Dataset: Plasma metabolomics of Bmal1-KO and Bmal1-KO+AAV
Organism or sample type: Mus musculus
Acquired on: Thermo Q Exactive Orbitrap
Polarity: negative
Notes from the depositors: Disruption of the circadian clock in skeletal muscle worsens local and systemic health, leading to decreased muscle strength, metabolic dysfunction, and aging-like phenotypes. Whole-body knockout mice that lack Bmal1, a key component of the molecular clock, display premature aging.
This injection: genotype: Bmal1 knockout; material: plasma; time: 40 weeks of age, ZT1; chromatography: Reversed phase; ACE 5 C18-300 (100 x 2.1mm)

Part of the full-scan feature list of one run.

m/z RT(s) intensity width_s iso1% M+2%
813.811 40 1.3e5 2 - -
839.816 40 1.3e5 2 64 -
454.926 40 3.1e5 2 7 -
928.836 40 2.3e5 2 - -
763.843 40 1.2e5 2 - -
809.334 40 1.1e5 2 - -
737.836 40 1.1e5 2 61 -
792.860 40 7.6e5 2 - -
960.782 40 4.8e5 2 30 19
918.802 40 2.9e5 2 34 -
766.852 40 2.9e5 2 - -
800.849 40 2.8e5 2 24 -
834.840 40 2.7e5 2 26 -
706.856 40 1.9e5 2 - -
868.836 40 1.8e5 2 - -
986.788 40 1.2e5 2 68 -
968.765 40 1.1e5 1 55 -
881.798 40 1.1e5 1 - -
783.328 40 1.0e5 1 128 -
944.808 41 5.1e5 2 24 -
816.820 41 3.9e5 1 31 -
774.845 41 3.7e5 2 22 -
884.808 41 3.0e5 1 47 -
732.859 41 2.6e5 2 - -
858.804 41 2.3e5 1 47 -
698.864 41 2.1e5 2 - -
790.814 41 2.1e5 1 51 -
902.829 41 2.0e5 2 - -
817.321 41 1.2e5 1 104 -
775.340 41 1.1e5 1 74 -
911.315 41 1.1e5 1 95 -
658.888 41 1.1e5 2 - -
749.335 41 1.0e5 1 87 -
892.794 41 8.0e5 2 22 18
636.821 41 5.0e5 2 - -
254.916 41 5.0e5 1 - -
772.793 41 4.8e5 2 17 -
280.908 41 4.2e5 2 - -
840.779 41 4.0e5 1 19 -
782.827 41 3.6e5 2 36 -
908.767 41 3.3e5 1 25 -
748.834 41 2.7e5 1 33 -
910.818 41 2.5e5 2 41 -
976.755 41 2.4e5 1 34 -
926.794 41 2.1e5 1 59 -
934.778 41 1.8e5 2 - -
832.793 41 1.6e5 1 50 -
919.300 41 1.2e5 1 83 -
330.906 41 1.2e5 2 - -
186.929 41 5.2e5 1 - -
704.807 41 5.1e5 2 14 -
164.947 41 4.7e5 1 - -
850.813 41 3.2e5 2 35 -
270.890 41 1.8e5 1 - -
662.830 41 8.1e5 1 - -
730.818 41 6.4e5 1 - -
646.855 41 5.7e5 1 - -
798.804 41 4.9e5 1 - -
678.805 41 4.8e5 1 - -
714.842 41 3.8e5 1 - -
164.957 41 3.3e5 1 - -
866.793 41 2.6e5 1 - -
950.757 41 1.6e5 1 - -
924.744 41 1.1e5 1 - -
444.891 41 7.6e5 1 - -
584.813 41 7.5e5 1 - -
460.865 41 7.1e5 1 - -
392.877 41 6.8e5 1 - -
568.835 41 6.2e5 2 - -
528.852 41 6.1e5 1 - -
610.817 41 5.8e5 1 - -
542.829 41 5.6e5 1 - -
586.810 41 5.6e5 1 - -
652.800 41 5.2e5 1 - -
570.836 41 4.8e5 1 - -
720.788 41 4.4e5 1 - -
338.866 41 3.6e5 1 - -
352.912 41 2.9e5 1 - -
476.838 41 2.8e5 1 - -
626.796 41 2.8e5 1 - -
628.794 41 2.6e5 1 - -
638.821 41 2.5e5 1 - -
694.781 41 2.1e5 1 - -
516.826 42 8.3e5 1 - -
382.848 42 7.5e5 1 - -
434.862 42 7.3e5 1 - -
256.902 42 6.8e5 1 - -
518.823 42 6.3e5 1 - -
490.823 42 6.2e5 1 - -
450.836 42 6.1e5 1 - -
508.794 42 5.6e5 1 - -
492.820 42 5.6e5 1 - -
502.849 42 5.3e5 1 - -
574.785 42 4.9e5 1 - -
96.969 42 4.4e5 1 - -
550.778 42 3.6e5 1 - -
186.918 42 3.3e5 1 - -
560.807 42 3.3e5 1 - -
464.812 42 2.9e5 1 - -
284.924 42 2.4e5 1 - -
522.771 42 2.2e5 1 - -
154.928 42 2.0e5 2 - -
398.822 42 1.9e5 1 - -
188.915 42 1.4e5 1 - -
146.946 42 1.3e5 1 - -
438.810 42 7.0e5 1 - -
422.836 42 7.0e5 1 - -
424.833 42 6.9e5 1 - -
300.884 42 6.3e5 1 - -
498.766 42 6.3e5 1 - -
440.807 42 6.2e5 1 - -
506.797 42 5.7e5 1 - -
482.791 42 5.7e5 1 - -
496.769 42 5.5e5 1 - -
566.753 42 5.3e5 1 - -
556.724 42 4.4e5 1 - -
624.711 42 4.3e5 1 - -
358.842 42 4.2e5 1 - -
480.794 42 4.1e5 1 - -
564.756 42 3.2e5 1 - -
328.837 42 3.0e5 1 - -
500.763 42 2.9e5 1 - -
164.927 42 2.9e5 2 - -
514.740 42 2.8e5 1 - -
330.835 42 2.7e5 1 - -
484.789 42 2.7e5 1 - -
598.705 42 2.7e5 1 - -
540.749 42 2.6e5 1 - -
456.781 42 2.5e5 1 - -
396.824 42 2.5e5 1 - -
524.768 42 2.5e5 1 - -
454.784 42 2.4e5 1 - -
608.736 42 2.4e5 1 - -
538.752 42 2.3e5 1 - -
568.750 42 2.1e5 1 - -
570.700 42 1.7e5 1 - -
232.914 42 1.3e5 1 - -
372.819 42 8.6e5 1 - -
232.896 42 7.8e5 1 - -
430.778 42 6.7e5 1 - -
414.804 42 6.1e5 1 - -
412.807 42 4.9e5 1 - -
428.781 42 4.7e5 2 - -
472.763 42 4.7e5 1 - -
216.937 42 4.6e5 2 - -
614.682 42 4.3e5 1 - -
486.740 42 3.9e5 1 - -
616.681 42 3.7e5 1 - -
548.692 42 3.7e5 1 - -
470.765 42 3.5e5 1 - -
432.775 42 3.4e5 1 - -
530.720 42 3.2e5 1 - -
474.760 42 3.1e5 1 - -
558.721 42 3.1e5 1 - -
416.801 42 3.1e5 1 - -
554.726 42 2.9e5 1 - -
632.655 42 2.9e5 1 - -
588.677 42 2.9e5 1 - -
572.698 42 2.8e5 1 - -
388.793 42 2.7e5 1 - -
630.656 42 2.7e5 1 - -
386.796 42 2.7e5 2 - -
608.648 42 2.5e5 1 - -
512.741 42 2.4e5 1 - -
574.694 42 2.2e5 1 - -
590.675 42 2.2e5 1 - -
448.749 42 2.2e5 1 - -
532.716 42 2.1e5 1 - -
648.631 42 2.0e5 1 - -
292.852 42 2.0e5 1 - -
492.731 42 1.9e5 1 - -
672.639 42 1.7e5 1 - -
516.737 42 1.6e5 1 - -
308.827 42 1.4e5 1 - -
488.737 42 7.0e5 1 - -
348.814 42 5.7e5 2 - -
462.734 42 5.6e5 2 - -
404.775 42 5.3e5 2 - -
464.731 42 4.9e5 2 - -
490.734 42 4.8e5 1 - -
606.650 42 4.1e5 1 - -
622.625 42 3.9e5 2 - -
546.695 42 3.9e5 1 - -
504.711 42 3.8e5 3 - -
406.772 42 3.7e5 2 - -
402.778 42 3.6e5 2 - -
446.752 42 3.6e5 1 - -
506.708 42 3.3e5 1 - -
604.652 42 3.3e5 1 - -
620.627 42 3.3e5 3 - -
460.736 42 2.9e5 2 - -
564.666 42 2.6e5 3 - -
544.698 42 2.5e5 1 - -
624.623 42 2.4e5 1 - -
578.645 42 2.4e5 3 - -
444.755 42 2.2e5 2 - -
664.609 42 2.1e5 1 - -
680.585 42 1.9e5 1 - -
662.611 42 1.9e5 1 - -
528.723 42 1.9e5 1 - -
592.627 42 1.7e5 1 - -
602.656 42 1.7e5 1 - -
566.663 42 1.6e5 1 - -
350.810 42 1.6e5 1 - -
518.691 42 1.6e5 2 - -
466.727 42 1.5e5 1 - -
696.560 42 1.4e5 1 - -
408.769 42 1.4e5 1 - -
327.888 42 1.0e5 1 - -
282.823 42 9.0e5 3 - -
360.794 42 8.8e5 3 - -
478.708 42 8.4e5 3 - -
420.749 42 8.2e5 3 - -
148.950 42 7.2e5 2 17 49
480.705 42 7.0e5 3 - -
612.596 42 6.3e5 3 - -
364.788 42 5.8e5 3 - -
138.921 42 5.5e5 2 - -
596.621 42 5.1e5 3 - -
476.711 42 4.7e5 3 - -
538.663 42 4.6e5 3 - -
536.665 42 4.3e5 3 - -
594.623 42 4.3e5 3 - -
164.909 42 4.3e5 3 - -
598.617 42 3.5e5 2 - -
482.702 42 3.2e5 2 - -
580.645 42 3.0e5 1 - -
520.687 42 3.0e5 3 - -
522.686 42 2.8e5 3 - -
534.668 42 2.5e5 2 - -
502.714 42 2.3e5 1 - -
808.398 42 2.0e5 1 - -
366.785 42 1.8e5 2 - -
213.968 42 1.8e5 2 - -
424.744 42 1.8e5 2 - -
712.536 42 1.8e5 2 - -
582.642 42 1.7e5 2 - -
269.929 42 1.7e5 2 - -
656.574 42 1.7e5 2 - -
524.684 42 1.5e5 1 - -
508.705 42 1.3e5 1 - -
618.630 42 1.3e5 1 - -
334.791 43 8.6e5 2 - -
452.703 43 5.7e5 3 - -
454.700 43 5.6e5 3 - -
610.598 43 5.5e5 2 - -
588.589 43 5.2e5 2 - -
418.752 43 4.7e5 3 - -
422.747 43 4.6e5 3 - -
154.012 43 4.5e5 3 - -
394.745 43 4.5e5 3 - -
526.636 43 4.4e5 3 - -
554.638 43 4.3e5 3 - -
552.640 43 4.0e5 3 - -
396.742 43 3.9e5 3 - -
140.918 43 3.9e5 2 - -
852.376 43 3.7e5 2 - -
614.592 43 3.7e5 3 - -
530.631 43 3.5e5 3 - -
84.990 43 3.4e5 2 - -
340.782 43 3.4e5 2 - -
492.685 43 3.3e5 2 - -
670.555 43 3.3e5 2 - -
568.617 43 3.2e5 3 - -
836.401 43 3.0e5 2 - -
572.612 43 2.9e5 3 - -
392.749 43 2.6e5 2 - -
540.660 43 2.4e5 3 - -
810.392 43 2.2e5 2 - -
652.580 43 2.1e5 2 - -
846.424 43 2.1e5 2 - -
550.643 43 1.9e5 3 - -
850.373 43 1.8e5 2 - -
608.601 43 1.7e5 2 - -
672.552 43 1.7e5 2 - -
698.555 43 1.6e5 2 - -
640.598 43 1.6e5 2 - -
530.585 43 1.5e5 3 - -
860.403 43 1.4e5 2 - -
616.591 43 1.4e5 2 - -
576.563 43 8.3e5 3 - -
578.561 43 8.1e5 4 - -
586.592 43 6.6e5 2 - -
528.633 43 5.9e5 3 - -
584.595 43 5.5e5 2 - -
156.877 43 5.0e5 5 - -
562.582 43 5.0e5 3 - -
482.656 43 4.9e5 2 - -
570.614 43 4.3e5 3 - -
430.689 43 4.1e5 2 - -
580.558 43 4.1e5 3 - -
512.655 43 4.0e5 3 - -
606.561 43 3.7e5 2 - -
498.676 43 3.4e5 2 - -
456.698 43 3.4e5 2 - -
824.367 43 3.0e5 2 - -
660.525 43 2.9e5 2 - -
514.653 43 2.8e5 3 - -
450.705 43 2.7e5 2 - -
870.342 43 2.6e5 2 - -
588.544 43 2.5e5 2 - -
830.363 43 2.3e5 2 - -
406.683 43 2.3e5 2 - -
686.530 43 2.2e5 2 - -
590.587 43 2.2e5 2 - -
704.502 43 2.1e5 2 - -
718.483 43 2.1e5 2 - -
736.456 43 2.0e5 2 - -
474.670 43 1.9e5 2 - -
582.597 43 1.9e5 2 - -
398.740 43 1.9e5 2 - -
838.397 43 1.7e5 1 - -
734.457 43 1.6e5 2 - -
128.892 43 1.6e5 1 - -
332.750 43 1.4e5 1 - -
345.859 43 1.1e5 1 - -
416.711 43 1.1e5 1 - -
472.673 43 6.1e5 2 - -
424.698 43 4.3e5 2 - -
408.723 43 4.1e5 3 - -
274.792 43 3.9e5 4 - -
644.547 43 3.7e5 2 - -
414.714 43 3.5e5 2 - -
834.402 43 2.0e5 2 - -
524.639 43 2.0e5 2 - -
582.554 43 1.8e5 2 - -
648.497 43 1.5e5 1 - -
448.665 43 1.4e5 1 - -
880.370 43 1.4e5 1 - -
818.427 43 1.3e5 1 - -
608.512 43 9.1e5 3 - -
412.718 43 7.1e5 3 - -
604.564 43 7.1e5 2 - -
574.566 43 6.5e5 4 - -
596.532 43 6.2e5 3 - -
634.516 43 5.5e5 2 - -
290.766 43 5.5e5 3 - -
542.612 43 4.6e5 2 - -
356.756 43 4.2e5 3 - -
826.368 43 3.9e5 2 - -
446.668 43 3.3e5 3 - -
372.684 43 3.2e5 2 - -
464.641 43 3.0e5 2 - -
678.497 43 3.0e5 2 - -
846.338 43 2.8e5 3 - -
598.530 43 2.5e5 3 - -
854.372 43 2.4e5 2 - -
506.620 43 2.2e5 2 - -
604.518 43 2.0e5 3 - -
688.527 43 1.9e5 2 - -
430.643 43 1.8e5 2 - -
514.610 43 1.8e5 3 - -
614.546 43 1.7e5 1 - -
740.402 43 1.7e5 1 - -
572.568 43 1.6e5 3 - -
426.694 43 8.8e5 2 - -
492.596 43 8.7e5 3 - -
602.567 43 8.6e5 2 - -
214.836 43 8.5e5 4 - -
230.810 43 7.9e5 5 - -
590.541 43 7.8e5 3 - -
618.542 43 7.5e5 2 - -
600.570 43 7.2e5 2 - -
500.628 43 6.8e5 2 - -
544.609 43 6.5e5 2 - -
620.539 43 6.4e5 2 - -
488.647 43 6.4e5 2 - -
612.507 43 6.1e5 3 - -
560.585 43 6.1e5 2 - -
616.545 43 6.0e5 2 - -
606.515 43 6.0e5 3 - -
444.669 43 5.5e5 3 - -
494.593 43 5.4e5 3 - -
626.484 43 5.3e5 3 - -
466.681 43 4.9e5 2 - -
858.313 43 4.7e5 3 - -
624.486 43 4.7e5 3 - -
842.342 43 4.5e5 3 - -
558.588 43 4.3e5 2 - -
546.605 43 3.9e5 2 - -
626.573 43 3.8e5 2 - -
622.489 43 3.7e5 2 - -
692.475 43 3.6e5 2 - -
694.473 43 3.5e5 2 - -
508.569 43 3.5e5 2 - -
650.494 43 3.5e5 3 - -
472.627 43 3.2e5 3 - -
676.500 43 2.9e5 2 - -
710.447 43 2.8e5 2 - -
720.479 43 2.8e5 2 - -
378.675 43 2.8e5 2 - -
874.291 43 2.7e5 2 - -
646.546 43 2.7e5 2 - -
840.344 43 2.7e5 3 - -
868.349 43 2.7e5 2 - -
506.573 43 2.6e5 2 - -
258.764 43 2.5e5 2 - -
246.784 43 2.4e5 2 - -
364.699 43 2.3e5 1 - -
564.580 43 2.3e5 3 - -
